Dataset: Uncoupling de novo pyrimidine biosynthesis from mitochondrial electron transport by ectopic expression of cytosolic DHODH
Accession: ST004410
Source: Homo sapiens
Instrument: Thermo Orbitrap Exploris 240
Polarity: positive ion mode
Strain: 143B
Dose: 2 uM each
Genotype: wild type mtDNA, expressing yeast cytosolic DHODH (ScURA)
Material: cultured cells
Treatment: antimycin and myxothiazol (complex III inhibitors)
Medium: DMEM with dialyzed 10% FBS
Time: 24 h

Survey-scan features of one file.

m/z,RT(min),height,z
190.107,2.77,5.7e5,-
220.110,2.77,5.6e5,-
538.165,2.77,6.4e4,-
220.129,2.78,2.0e5,-
377.146,2.78,1.6e5,1
220.105,2.78,1.5e5,-
220.135,2.78,1.1e5,-
220.162,2.78,1.1e5,-
260.072,2.78,9.5e4,-
226.925,2.78,9.1e4,-
194.085,2.80,7.8e5,-
475.170,2.80,2.8e5,-
505.175,2.80,2.7e5,1
98.024,2.80,1.4e5,-
98.023,2.80,6.2e4,-
60.525,2.80,6.1e4,-
213.095,2.80,6.0e4,-
258.074,2.81,8.5e5,-
483.193,2.81,8.5e5,1
195.123,2.81,6.0e5,-
221.115,2.81,6.0e5,1
499.167,2.81,9.7e4,-
463.216,2.81,9.0e4,-
435.177,2.81,7.3e4,-
116.034,2.81,6.5e4,-
480.232,2.83,1.1e5,-
220.123,2.84,8.4e5,-
220.131,2.84,2.2e5,-
150.112,2.84,1.8e5,-
716.263,2.84,7.1e4,-
146.980,2.84,5.9e4,-
453.188,2.86,7.7e5,1
195.123,2.86,6.4e5,-
242.093,2.86,1.4e5,-
242.092,2.86,1.3e5,-
220.073,2.86,1.1e5,-
226.926,2.86,1.1e5,-
265.176,2.86,8.6e4,-
724.286,2.86,6.6e4,-
314.217,2.86,6.5e4,-
90.055,2.88,2.7e5,-
307.131,2.88,1.1e5,-
323.181,2.88,9.0e4,-
259.077,2.88,8.7e4,-
160.097,2.88,8.5e4,-
220.099,2.88,6.6e4,-
171.149,2.89,6.2e5,-
220.127,2.89,4.0e5,-
240.144,2.89,1.6e5,-
423.183,2.89,1.0e5,-
246.114,2.89,8.6e4,-
546.218,2.89,7.5e4,-
220.137,2.89,6.7e4,-
322.259,2.89,6.2e4,-
306.122,2.91,1.5e5,-
663.454,2.91,6.3e4,-
264.082,2.94,5.1e5,1
304.074,2.94,9.3e4,-
212.089,2.94,7.0e4,-
194.085,2.95,7.7e5,-
396.332,2.95,1.2e5,-
327.106,2.95,9.9e4,-
304.312,2.97,7.5e4,-
166.086,3.00,1.1e6,-
182.056,3.00,7.0e4,-
268.104,3.02,3.8e5,1
205.118,3.05,7.4e4,-
128.954,3.06,8.0e4,-
212.033,3.09,6.3e4,-
375.099,3.11,6.3e5,1
309.127,3.11,9.3e4,-
586.187,3.11,8.5e4,-
391.073,3.11,7.6e4,-
397.081,3.13,1.7e5,1
314.092,3.14,6.9e4,-
246.145,3.17,1.0e5,-
194.085,3.19,7.6e5,-
208.064,3.19,8.1e4,-
212.090,3.20,6.2e4,-
136.062,3.22,1.8e5,-
96.044,3.25,1.1e5,-
226.925,3.31,2.4e5,-
166.081,3.31,6.1e4,-
271.075,3.33,2.6e5,-
230.248,3.35,3.6e5,1
146.118,3.36,1.5e5,-
114.066,3.36,1.0e5,-
167.090,3.38,9.6e5,-
85.076,3.42,7.0e5,-
103.087,3.42,3.3e5,-
98.071,3.42,2.4e5,-
115.087,3.42,1.3e5,-
315.159,3.42,6.8e4,-
121.084,3.47,3.7e5,-
192.069,3.47,1.5e5,-
214.051,3.47,9.2e4,-
277.126,3.47,6.7e4,-
263.110,3.47,6.6e4,-
325.038,3.47,6.3e4,-
132.102,3.49,4.9e5,-
212.099,3.49,2.2e5,-
294.155,3.49,1.9e5,-
385.102,3.49,1.6e5,-
339.621,3.50,6.9e4,-
193.095,3.52,1.9e5,-
166.072,3.52,6.4e4,-
421.138,3.53,1.7e5,-
361.075,3.53,1.1e5,-
184.118,3.53,9.9e4,-
303.056,3.53,6.3e4,-
131.049,3.55,3.1e5,-
167.088,3.55,1.3e5,-
212.101,3.55,8.4e4,-
394.316,3.55,7.0e4,-
210.050,3.58,8.5e5,-
188.068,3.58,6.6e5,-
167.083,3.58,3.8e5,-
204.042,3.58,8.8e4,-
397.111,3.58,7.8e4,-
148.076,3.58,7.1e4,-
166.081,3.60,8.4e5,-
166.080,3.60,3.3e5,-
353.147,3.60,1.7e5,-
178.006,3.60,1.5e5,-
459.286,3.60,7.8e4,-
367.198,3.60,6.9e4,-
77.039,3.60,6.0e4,-
732.554,3.60,5.9e4,-
404.218,3.61,6.7e5,-
259.069,3.61,2.6e5,1
332.170,3.61,2.4e5,-
377.174,3.61,2.4e5,-
207.113,3.61,1.8e5,-
186.076,3.61,1.1e5,-
227.139,3.61,6.3e4,-
149.060,3.63,8.9e5,1
190.107,3.63,7.3e5,-
237.087,3.63,5.6e5,-
167.083,3.63,4.7e5,1
331.165,3.63,1.8e5,-
387.085,3.63,1.4e5,-
384.177,3.63,1.3e5,-
371.193,3.63,1.2e5,-
409.067,3.63,1.0e5,-
211.053,3.63,9.9e4,-
226.926,3.63,9.6e4,-
556.363,3.63,9.4e4,-
478.255,3.63,7.7e4,-
330.009,3.63,6.6e4,-
389.081,3.63,6.4e4,-
131.049,3.64,4.7e5,1
103.054,3.64,4.2e5,1
190.086,3.64,3.6e5,1
203.103,3.64,3.2e5,1
194.118,3.64,2.5e5,-
552.164,3.64,1.3e5,1
120.083,3.64,1.2e5,-
316.285,3.64,6.2e4,-
404.032,3.64,6.2e4,-
107.049,3.66,1.7e5,-
506.116,3.66,9.5e4,-
91.054,3.66,7.4e4,-
215.094,3.66,7.3e4,-
530.143,3.66,7.1e4,-
189.073,3.67,2.0e5,-
219.033,3.67,9.9e4,-
149.081,3.67,6.6e4,-
330.060,3.67,6.4e4,-
548.297,3.67,6.2e4,-
213.095,3.69,1.4e5,-
166.100,3.69,1.3e5,-
120.084,3.69,1.2e5,-
295.028,3.69,9.6e4,-
212.102,3.69,8.9e4,-
238.090,3.69,8.0e4,-
77.039,3.69,6.8e4,-
405.222,3.70,1.7e5,-
166.095,3.70,1.6e5,-
166.076,3.70,1.1e5,-
166.116,3.70,7.9e4,-
167.094,3.70,6.9e4,-
319.055,3.72,2.4e5,-
244.064,3.72,1.3e5,-
107.967,3.73,1.4e5,-
240.144,3.75,1.5e5,-
195.123,3.77,6.1e5,-
151.096,3.77,3.6e5,1
187.108,3.80,5.1e5,-
228.098,3.81,1.7e5,-
161.092,3.81,8.6e4,-
221.092,3.81,8.2e4,-
258.991,3.83,1.3e5,-
470.079,3.83,8.1e4,-
190.107,3.87,7.6e5,-
88.076,3.89,1.0e6,1
239.106,3.89,1.4e5,-
174.014,3.91,4.0e5,-
187.108,3.94,5.6e5,1
217.118,3.94,2.6e5,-
385.102,3.97,2.7e5,-
